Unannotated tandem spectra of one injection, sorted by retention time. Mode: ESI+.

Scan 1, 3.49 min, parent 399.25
[286.1906,5]
[314.1855,12]
[352.2376,33]
[353.2423,14]
[363.2045,7]
[370.2483,38]
[371.2511,16]
[380.2325,100]
[381.2365,44]
[399.2461,92]

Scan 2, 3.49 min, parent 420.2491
[63.9575,5]
[84.0820,7]
[126.1026,7]
[204.1127,19]
[318.1810,7]
[346.2114,9]
[392.2540,5]
[402.2382,100]
[403.2413,19]
[420.2483,29]

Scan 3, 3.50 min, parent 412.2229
[126.1047,3]
[226.1334,2]
[282.1601,3]
[310.1545,4]
[328.1654,8]
[376.2006,4]
[377.1845,2]
[394.2119,52]
[395.2151,10]
[412.2220,100]

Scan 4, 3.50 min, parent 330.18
[248.1180,3]
[262.1175,5]
[263.1276,6]
[273.1129,11]
[274.1191,9]
[297.1248,2]
[312.1490,37]
[313.1512,15]
[314.1519,5]
[330.1786,100]

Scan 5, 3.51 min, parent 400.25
[315.1892,10]
[353.2409,31]
[354.2465,9]
[363.2261,4]
[364.2084,6]
[371.2517,39]
[372.2548,12]
[381.2359,100]
[382.2400,33]
[400.2495,76]

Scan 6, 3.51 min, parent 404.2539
[84.0811,14]
[126.1025,3]
[192.1129,5]
[208.1441,3]
[320.1969,3]
[358.2488,4]
[376.2585,10]
[386.2432,45]
[387.2465,8]
[404.2537,100]

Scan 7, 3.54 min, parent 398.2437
[286.1916,2]
[314.1855,5]
[352.2378,14]
[353.2448,2]
[363.2061,2]
[370.2483,18]
[371.2516,3]
[380.2325,46]
[381.2368,9]
[398.2431,100]

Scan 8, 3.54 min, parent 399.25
[286.1913,5]
[314.1858,14]
[352.2379,30]
[353.2423,11]
[363.2052,6]
[370.2484,37]
[371.2516,15]
[380.2328,100]
[381.2366,43]
[399.2465,93]

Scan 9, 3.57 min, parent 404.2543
[84.0811,15]
[126.1023,5]
[192.1129,7]
[320.1967,3]
[358.2471,4]
[368.2326,4]
[376.2588,10]
[386.2431,47]
[387.2466,10]
[404.2537,100]

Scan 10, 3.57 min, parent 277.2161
[67.0547,51]
[79.0546,44]
[81.0703,61]
[93.0701,100]
[95.0857,43]
[107.0856,62]
[121.1011,43]
[135.1166,44]
[164.0815,37]
[277.2158,63]

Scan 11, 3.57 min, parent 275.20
[81.0703,46]
[91.0545,30]
[93.0701,33]
[95.0858,32]
[105.0700,58]
[107.0855,37]
[119.0855,63]
[133.1010,87]
[147.1165,46]
[275.1981,100]

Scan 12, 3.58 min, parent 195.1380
[67.0547,55]
[79.0546,34]
[81.0339,26]
[81.0702,100]
[91.0545,32]
[93.0701,71]
[95.0857,49]
[107.0856,36]
[133.1009,50]
[135.1166,66]

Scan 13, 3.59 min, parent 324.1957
[79.0546,2]
[84.0811,3]
[103.0544,13]
[105.0700,2]
[107.0492,16]
[126.1027,3]
[131.0490,20]
[176.1430,54]
[177.1463,5]
[324.1962,100]

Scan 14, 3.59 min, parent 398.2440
[64.0345,4]
[126.1023,4]
[178.1336,5]
[314.1864,4]
[341.2078,8]
[352.2377,15]
[370.2484,16]
[380.2326,51]
[381.2369,9]
[398.2431,100]

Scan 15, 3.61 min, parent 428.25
[109.0761,5]
[204.1127,100]
[205.1162,27]
[206.1293,9]
[224.1388,29]
[225.1423,8]
[299.1606,3]
[428.2496,5]

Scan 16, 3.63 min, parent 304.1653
[81.0701,8]
[182.0805,9]
[234.1237,15]
[244.1440,100]
[245.1472,12]
[258.1236,15]
[272.1388,33]
[274.1541,11]
[276.1686,9]
[304.1651,72]

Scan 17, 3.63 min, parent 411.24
[109.0761,8]
[110.0795,3]
[204.1129,100]
[205.1161,100]
[206.1304,27]
[207.1318,30]
[208.1341,3]
[216.1126,3]

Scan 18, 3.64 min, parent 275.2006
[81.0703,49]
[91.0545,41]
[93.0701,31]
[95.0857,34]
[105.0700,74]
[107.0856,32]
[119.0855,68]
[133.1011,100]
[147.1165,59]
[275.1996,81]

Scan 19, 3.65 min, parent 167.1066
[79.0546,47]
[81.0703,51]
[93.0702,93]
[97.0286,90]
[111.0441,98]
[121.0648,55]
[121.1012,92]
[131.0854,77]
[149.0959,82]
[167.1063,100]

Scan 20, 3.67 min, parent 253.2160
[55.0549,46]
[67.0548,62]
[69.0704,99]
[81.0703,100]
[83.0859,88]
[95.0857,98]
[97.1015,62]
[109.1014,55]
[121.1012,57]
[135.1167,53]

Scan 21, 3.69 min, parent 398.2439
[84.0813,2]
[126.1022,4]
[312.1707,4]
[314.1863,2]
[352.2385,4]
[363.2083,4]
[370.2484,9]
[380.2332,42]
[381.2385,10]
[398.2438,100]

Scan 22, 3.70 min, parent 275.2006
[81.0703,43]
[91.0546,40]
[93.0704,32]
[95.0858,33]
[105.0701,76]
[107.0857,34]
[119.0857,73]
[133.1012,79]
[147.1166,60]
[275.2001,100]

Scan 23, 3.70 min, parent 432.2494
[150.1024,25]
[248.1026,52]
[368.2332,14]
[370.2481,45]
[386.2434,34]
[388.2592,100]
[389.2623,19]
[396.2279,23]
[414.2382,64]
[432.2483,71]

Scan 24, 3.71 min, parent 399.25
[312.1705,11]
[338.1857,5]
[352.2382,7]
[363.2047,8]
[370.2490,12]
[371.2521,6]
[380.2331,90]
[381.2375,42]
[382.2209,5]
[399.2466,100]

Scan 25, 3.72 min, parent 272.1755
[67.0546,1]
[205.1333,1]
[206.1286,13]
[207.1321,1]
[212.0946,1]
[244.1801,1]
[255.1488,8]
[256.1517,1]
[257.1513,1]
[272.1754,100]

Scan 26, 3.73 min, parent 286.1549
[192.1128,6]
[227.1174,5]
[230.1648,25]
[243.1362,72]
[244.1432,30]
[245.1471,3]
[258.1597,62]
[259.1627,7]
[268.1438,5]
[286.1546,100]

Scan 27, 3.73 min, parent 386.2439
[84.0811,10]
[109.0763,5]
[190.0971,8]
[204.1129,34]
[205.1207,100]
[206.1253,11]
[232.1693,35]
[340.2377,7]
[368.2331,9]
[386.2433,57]

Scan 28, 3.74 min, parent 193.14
[72.0448,4]
[100.0759,7]
[119.0491,100]
[120.0524,17]
[193.1414,12]

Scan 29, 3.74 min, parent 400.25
[313.1730,9]
[315.1894,4]
[339.1897,6]
[353.2411,6]
[363.2254,5]
[364.2081,11]
[371.2517,13]
[381.2358,100]
[382.2400,31]
[400.2493,76]

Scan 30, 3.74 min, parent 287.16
[192.1127,9]
[227.1174,10]
[230.1649,33]
[231.1679,12]
[243.1363,100]
[244.1418,63]
[245.1469,14]
[258.1598,77]
[259.1629,33]
[287.1578,56]

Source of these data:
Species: Euphorbiaceae
Mass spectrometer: Q-Exactive Plus
Preparation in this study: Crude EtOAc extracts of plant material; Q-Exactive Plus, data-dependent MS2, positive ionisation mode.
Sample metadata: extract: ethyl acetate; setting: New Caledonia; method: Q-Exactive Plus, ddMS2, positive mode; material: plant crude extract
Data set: New Caledonian Euphorbiaceae part1
